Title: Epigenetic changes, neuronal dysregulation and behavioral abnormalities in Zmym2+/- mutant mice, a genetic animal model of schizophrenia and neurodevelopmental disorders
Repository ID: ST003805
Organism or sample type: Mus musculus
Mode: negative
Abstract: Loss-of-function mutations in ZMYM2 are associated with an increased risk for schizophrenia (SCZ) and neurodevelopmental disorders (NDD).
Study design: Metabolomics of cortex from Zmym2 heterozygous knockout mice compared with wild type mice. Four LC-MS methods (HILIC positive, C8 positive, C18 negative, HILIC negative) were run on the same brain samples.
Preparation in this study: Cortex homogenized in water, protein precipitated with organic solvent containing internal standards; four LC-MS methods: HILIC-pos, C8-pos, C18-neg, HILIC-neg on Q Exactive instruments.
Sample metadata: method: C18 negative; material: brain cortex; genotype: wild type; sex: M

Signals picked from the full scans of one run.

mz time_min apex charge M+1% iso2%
233.996 0.97 4.0e5 - - -
588.073 0.97 3.9e5 - - -
334.882 0.97 3.8e5 - - -
726.032 0.97 3.8e5 - - -
439.885 0.97 3.8e5 - - -
422.906 0.97 3.7e5 - - -
281.904 0.97 3.4e5 - - -
303.049 0.98 1.9e6 1 12 30
273.966 0.98 1.3e6 - - -
310.978 0.98 1.3e6 - - -
175.037 0.98 1.2e6 - - -
368.999 0.98 1.1e6 - - -
393.052 0.98 6.1e5 - - -
216.909 0.98 4.6e5 - - -
160.842 0.98 4.5e5 - - -
387.033 0.98 4.1e5 - - -
535.036 0.98 3.9e5 - - -
353.004 0.98 3.8e5 - - -
162.839 0.98 3.6e5 - - -
314.896 0.98 3.5e5 - - -
112.040 0.98 1.1e6 - - -
365.040 0.98 6.4e5 - - -
272.008 0.98 5.7e5 - - -
380.061 0.98 5.6e5 - - -
268.070 0.98 4.3e5 - - -
579.061 0.98 3.8e5 - - -
406.947 0.98 3.4e5 - - -
365.050 0.99 3.0e6 1 10 -
562.082 0.99 1.4e6 1 23 -
633.129 0.99 1.1e6 1 26 -
310.969 0.99 9.7e5 - - -
341.907 0.99 8.7e5 - - -
568.100 0.99 7.3e5 1 25 -
387.045 0.99 4.9e5 - - -
435.957 0.99 4.8e5 - - -
271.057 0.99 4.7e5 - - -
404.944 0.99 3.5e5 - - -
410.031 0.99 3.4e5 - - -
418.978 0.99 2.1e6 - - -
286.017 0.99 8.5e5 - - -
289.067 0.99 7.2e5 - - -
316.947 0.99 6.8e5 - - -
442.121 0.99 5.7e5 - - -
401.999 1.00 6.8e5 - - -
405.028 1.00 6.7e5 - - -
464.102 1.00 5.8e5 - - -
535.153 1.00 4.5e5 - - -
145.014 1.00 2.6e6 1 7 -
173.009 1.00 1.9e6 - - -
423.043 1.00 1.8e6 1 20 -
500.112 1.00 1.7e6 1 26 -
286.055 1.00 1.1e6 - - -
196.022 1.00 9.6e5 - - -
396.115 1.00 9.5e5 - - -
548.020 1.00 8.9e5 - - -
101.024 1.00 8.4e5 - - -
517.092 1.00 7.7e5 - - -
242.991 1.00 7.7e5 - - -
178.018 1.00 5.9e5 - - -
473.080 1.00 5.8e5 - - -
163.024 1.00 5.4e5 - - -
357.105 1.00 5.3e5 - - -
224.023 1.00 5.3e5 - - -
563.112 1.00 5.3e5 - - -
423.030 1.00 4.9e5 - - -
130.998 1.00 4.6e5 - - -
189.004 1.00 4.1e5 - - -
389.951 1.00 4.0e5 - - -
241.083 1.00 3.9e5 - - -
391.952 1.00 3.8e5 - - -
388.952 1.00 3.4e5 - - -
401.060 1.00 2.6e6 1 15 -
240.050 1.00 1.5e6 1 9 -
607.172 1.00 1.5e6 1 19 -
342.044 1.00 1.3e6 - - -
629.154 1.00 9.1e5 - - -
226.012 1.00 7.8e5 - - -
187.041 1.00 6.2e5 - - -
516.077 1.00 5.2e5 - - -
110.025 1.00 4.0e5 - - -
283.068 1.01 6.5e5 - - -
432.125 1.01 5.3e5 - - -
522.094 1.01 4.7e5 - - -
226.035 1.01 4.4e5 - - -
279.059 1.01 4.4e5 - - -
221.030 1.01 3.9e5 - - -
333.962 1.01 3.8e5 - - -
130.087 1.01 2.1e6 1 10 -
476.092 1.01 1.3e6 1 25 -
146.046 1.01 1.2e6 - - -
260.023 1.01 9.4e5 - - -
187.001 1.01 6.4e5 - - -
309.112 1.01 5.4e5 - - -
144.066 1.01 4.3e5 - - -
403.008 1.01 4.2e5 - - -
445.023 1.01 4.2e5 - - -
237.007 1.01 3.9e5 - - -
231.967 1.01 3.8e5 - - -
205.035 1.02 3.0e6 1 7 -
382.100 1.02 2.4e6 1 14 -
71.013 1.02 2.1e6 - - -
365.135 1.02 1.2e6 1 18 -
202.072 1.02 8.8e5 - - -
247.994 1.02 5.8e5 - - -
185.993 1.02 4.5e5 - - -
146.082 1.02 4.4e5 - - -
132.868 1.02 4.4e5 - - -
142.998 1.02 4.3e5 - - -
234.914 1.02 4.3e5 - - -
131.035 1.02 3.9e5 - - -
582.189 1.02 3.7e5 - - -
189.040 1.02 3.7e5 - - -
431.061 1.02 3.4e5 - - -
117.019 1.02 1.9e6 - - -
241.012 1.02 1.0e6 - - -
307.034 1.02 8.9e5 1 23 -
316.080 1.02 8.0e5 - - -
145.050 1.02 5.2e5 - - -
254.080 1.02 4.0e5 - - -
201.038 1.03 2.6e6 1 8 -
203.082 1.03 1.8e6 1 12 -
662.155 1.03 1.6e6 1 30 12
231.931 1.03 1.1e6 - - -
175.024 1.03 7.6e5 - - -
147.045 1.03 4.2e5 - - -
330.116 1.03 3.8e5 - - -
338.062 1.03 3.7e5 - - -
276.061 1.03 3.4e5 - - -
227.017 1.03 4.1e5 - - -
252.979 1.03 3.9e5 - - -
72.993 1.03 3.7e5 - - -
75.008 1.03 3.7e5 - - -
103.040 1.04 2.8e6 1 3 -
208.983 1.04 1.1e6 - - -
146.983 1.04 9.0e5 - - -
226.986 1.04 5.2e5 - - -
210.007 1.04 4.7e5 - - -
154.928 1.04 4.2e5 - - -
157.011 1.05 6.7e5 - - -
218.982 1.05 4.7e5 - - -
122.976 1.07 6.9e5 - - -
259.129 1.08 6.7e5 1 13 -
164.957 1.08 4.9e5 - - -
88.988 1.13 9.3e5 - - -
604.069 1.13 5.5e5 1 21 -
588.074 1.16 4.8e5 - - -
140.986 1.17 6.9e5 - - -
293.114 1.17 5.0e5 1 15 -
302.533 1.18 8.5e5 - - -
238.891 1.18 3.6e5 - - -
122.976 1.19 6.9e5 - - -
587.028 1.19 4.4e5 1 20 -
608.078 1.19 5.2e5 1 17 -
607.076 1.21 2.0e6 - - -
88.988 1.21 1.0e6 - - -
628.055 1.21 1.1e6 - - -
566.050 1.21 8.0e5 1 28 -
140.986 1.21 6.9e5 - - -
181.050 1.22 1.8e6 1 10 -
89.024 1.23 2.7e6 - - -
140.986 1.24 7.6e5 - - -
122.976 1.24 7.1e5 - - -
88.988 1.24 1.0e6 - - -
103.920 1.28 4.7e5 - - -
784.149 1.31 4.6e5 - - -
368.999 1.31 4.2e5 - - -
78.959 1.32 2.3e6 - - -
88.988 1.32 1.1e6 - - -
140.986 1.32 7.7e5 - - -
360.970 1.32 6.9e5 - - -
156.012 1.32 6.8e5 - - -
421.136 1.36 3.8e5 1 19 -
375.130 1.36 4.3e5 1 17 -
117.056 1.37 1.8e6 1 5 -
88.988 1.37 1.1e6 - - -
140.986 1.37 7.8e5 - - -
190.054 1.37 6.6e5 1 10 5
162.893 1.37 4.5e5 - - -
78.959 1.41 1.8e6 - - -
140.986 1.41 7.3e5 - - -
146.962 1.43 3.9e5 - - -
163.986 1.45 1.4e6 2 13 -
98.956 1.46 7.0e5 - - -
122.976 1.48 6.7e5 - - -
455.097 1.48 5.2e5 1 19 -
140.986 1.50 7.2e5 - - -
96.968 1.50 2.2e6 - - -
160.040 1.52 1.0e6 1 9 -
140.986 1.53 7.7e5 - - -
103.920 1.53 5.4e5 - - -
98.956 1.54 7.8e5 - - -
96.968 1.54 1.6e6 - - -
103.920 1.57 5.3e5 - - -
96.968 1.58 1.5e6 - - -
78.959 1.59 1.3e6 - - -
140.986 1.59 7.7e5 - - -
122.976 1.59 6.9e5 - - -
87.925 1.59 5.9e5 - - -
98.956 1.59 8.1e5 - - -
103.920 1.62 5.8e5 - - -
